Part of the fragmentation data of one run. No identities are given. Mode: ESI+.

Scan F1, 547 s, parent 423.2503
359.209,999
189.006,953
174.990,717
377.220,619
173.011,597
177.008,465
203.021,299
341.198,287
116.972,282
361.205,280
187.029,261
158.995,247
116.985,241
191.004,236
185.011,231
360.212,228
131.000,226
395.230,209

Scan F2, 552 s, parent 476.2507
200.237,999
155.070,688
433.206,558
201.240,227
173.083,158
217.110,147
431.357,127
347.183,113
434.217,107
90.978,105
389.188,91
291.117,65
111.045,50
156.075,36
83.050,35
127.077,30
411.198,26
97.103,24

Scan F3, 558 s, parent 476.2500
200.237,999
155.070,671
433.207,479
98.986,343
201.244,287
173.083,169
434.212,167
217.107,158
389.188,100
111.045,60
90.978,48
431.354,40
242.288,32
87.093,28
164.966,24
226.831,24
267.856,23
83.050,23

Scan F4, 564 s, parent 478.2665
98.986,999
155.070,257
433.207,237
200.240,195
434.219,132
201.243,70
478.273,58
90.978,55
156.076,49
435.217,45
217.110,39
173.083,38

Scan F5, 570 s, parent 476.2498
200.237,999
155.070,593
433.207,427
201.240,251
173.081,129
434.211,126
217.107,109
389.188,65
111.045,55
98.985,40
156.075,32
85.077,30
431.353,27
87.093,26
116.145,25
435.218,24
202.246,23
130.160,18

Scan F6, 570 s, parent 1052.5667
103.076,999
147.102,168
269.248,128
89.061,125
309.284,93
95.017,82
147.049,74
133.088,62
225.046,58
104.080,54
91.059,26
87.045,26
299.065,21
167.056,20
195.054,18
389.961,16
145.069,16
169.037,16

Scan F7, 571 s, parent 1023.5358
103.076,999
147.104,134
89.060,108
95.017,54
133.087,54
91.059,51
147.049,47
225.046,45
104.080,43
87.045,39
299.063,20
167.057,18
191.076,17
145.069,17
447.352,16
117.092,15
285.013,15
227.026,14

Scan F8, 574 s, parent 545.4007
200.237,999
270.315,189
201.241,145
271.322,39
200.212,36
85.077,34
114.104,29
112.088,19
116.145,15
155.072,12
83.062,10

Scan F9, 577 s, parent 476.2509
200.237,999
155.070,485
433.207,456
201.241,242
173.081,118
217.110,100
434.219,99
389.186,79
111.045,33
98.986,24
85.077,20
156.076,20
121.104,17
112.070,15
193.215,15
97.885,15
198.126,15
77.995,14

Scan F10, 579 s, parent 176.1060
135.079,999
176.106,638
134.071,550
82.053,377
95.061,244
94.053,167
136.086,121
108.068,99
161.082,96
93.045,88
120.056,75
153.090,62
137.082,59
122.071,57
110.072,54
136.074,49
83.061,43
149.082,42

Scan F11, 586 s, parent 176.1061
135.079,999
176.106,715
134.071,554
82.053,416
95.061,265
94.053,143
136.086,134
161.082,107
108.068,105
93.045,89
120.056,80
153.090,72
122.071,65
137.082,58
136.074,54
110.072,52
149.082,47
83.061,46

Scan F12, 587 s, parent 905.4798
103.076,999
147.101,159
89.060,123
95.016,82
133.088,75
91.058,72
147.047,72
299.061,70
225.046,64
87.045,39
359.033,36
447.355,35
104.080,34
117.092,22
297.049,18
107.053,15
355.073,15
285.014,15

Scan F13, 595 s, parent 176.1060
135.079,999
176.106,610
134.071,560
82.053,352
95.061,241
94.053,160
136.086,130
108.069,93
93.045,86
161.082,85
120.056,72
153.090,71
122.072,61
137.082,56
136.074,54
110.072,47
109.077,41
83.061,39

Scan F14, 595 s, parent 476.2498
200.237,999
155.070,360
433.206,263
201.241,191
173.081,85
434.211,75
217.110,45
111.046,42
389.187,42
98.985,37
85.077,36
202.245,21
447.353,13
130.160,12
459.347,12
87.093,11
234.188,11
183.791,11

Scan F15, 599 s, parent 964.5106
103.076,999
147.102,219
89.060,140
91.059,75
147.047,72
133.086,67
95.016,66
225.047,57
299.066,48
167.057,42
104.080,41
227.024,36
117.092,34
87.045,34
309.284,34
177.114,19
195.053,17
107.053,17

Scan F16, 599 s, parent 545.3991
200.237,999
270.315,155
201.241,150
271.319,43
112.087,33
200.212,29
116.145,26
85.077,20
114.104,18

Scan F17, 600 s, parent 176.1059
135.079,999
176.106,603
134.071,542
82.053,309
95.061,228
94.053,163
136.086,140
93.045,92
108.069,90
161.082,87
120.056,76
153.090,75
137.082,62
122.071,61
110.072,56
136.074,55
149.082,48
109.077,42

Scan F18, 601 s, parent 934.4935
103.076,999
147.102,195
89.060,120
95.016,84
225.043,74
133.088,67
270.316,66
147.049,59
104.080,52
271.322,51
299.067,50
91.059,49
359.034,34
87.045,29
167.056,23
117.092,21
191.075,19
227.025,18

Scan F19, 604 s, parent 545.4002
200.237,999
201.241,158
270.315,158
271.318,34
200.212,30
114.104,28
112.088,28
116.145,26

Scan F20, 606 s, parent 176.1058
135.079,999
176.106,616
134.071,564
82.053,375
95.061,251
94.053,161
136.086,127
161.082,101
108.069,97
93.045,85
120.056,81
153.090,66
122.072,59
137.082,56
136.074,47
110.072,47
83.061,46
149.082,44

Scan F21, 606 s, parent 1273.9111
103.076,999
1273.913,627
147.102,207
104.080,57
133.087,52
89.061,50
225.046,44
203.965,39
595.547,37
756.779,34
91.059,33
678.441,32
309.285,32
95.017,32
117.092,29
154.810,27
167.057,27
301.704,27

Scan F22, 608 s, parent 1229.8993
103.076,999
1229.883,873
147.103,166
89.061,90
147.048,46
104.080,41
310.286,33
133.087,32
87.045,31
95.017,30
662.389,26
117.092,25
407.424,25
198.100,24
123.987,24
75.945,19

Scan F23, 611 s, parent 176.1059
135.079,999
176.106,604
134.071,538
82.053,299
95.061,195
94.053,156
136.086,107
108.069,93
161.082,83
93.045,70
153.089,67
120.056,64
137.082,51
122.071,48
136.074,47
110.072,41
83.061,39
109.077,35

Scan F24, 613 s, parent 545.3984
200.237,999
270.315,179
201.241,143
271.319,44
114.103,37
200.212,33
112.088,31
116.145,23
270.289,13
85.077,10

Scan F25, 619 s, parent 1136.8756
309.278,999
310.282,212
103.076,208
95.086,43
89.060,41
81.070,36
83.086,35
147.103,30
97.102,24
133.086,23
109.103,23
353.306,22
93.071,17
87.045,15
121.103,15
104.080,13
447.354,13
310.249,10

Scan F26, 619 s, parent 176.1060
135.079,999
176.106,672
134.071,546
82.053,391
95.061,266
94.053,164
136.086,141
161.082,108
108.068,93
93.045,86
120.056,83
153.089,70
122.071,62
137.082,56
136.074,54
110.072,52
149.082,47
83.061,45

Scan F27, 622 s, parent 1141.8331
103.076,999
1141.830,988
147.101,203
89.061,99
95.017,78
225.044,56
104.080,39
133.087,38
147.048,34
285.011,25
299.063,23
532.999,22
167.056,20
87.045,19
263.140,19
892.849,18
115.076,18
91.058,18

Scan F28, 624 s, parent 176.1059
135.079,999
176.106,577
134.071,526
82.053,280
95.061,188
94.053,161
136.086,104
161.082,81
108.069,78
93.045,72
153.090,71
120.056,59
137.082,48
122.071,42
110.072,41
136.074,41
149.082,36
83.061,35

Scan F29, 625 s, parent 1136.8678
309.278,999
103.076,207
310.282,206
89.060,47
81.071,46
147.102,46
95.087,37
83.086,34
97.102,29
353.306,24
109.103,22
133.088,20
95.017,17
311.294,16
135.118,14

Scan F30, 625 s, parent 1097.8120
103.076,999
1097.803,864
147.102,203
89.061,95
147.049,74
225.046,71
95.017,71
133.087,31
91.059,28
87.045,27
104.080,26
447.353,25
309.285,24
903.070,23
299.065,22
972.289,19
116.846,15
89.940,13

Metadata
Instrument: Q Exactive
Study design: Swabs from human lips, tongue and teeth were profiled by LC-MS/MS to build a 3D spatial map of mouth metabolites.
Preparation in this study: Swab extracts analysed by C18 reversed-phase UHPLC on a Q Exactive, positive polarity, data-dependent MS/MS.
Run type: standard
Method: C18 RP-UHPLC, Q Exactive, positive mode
Data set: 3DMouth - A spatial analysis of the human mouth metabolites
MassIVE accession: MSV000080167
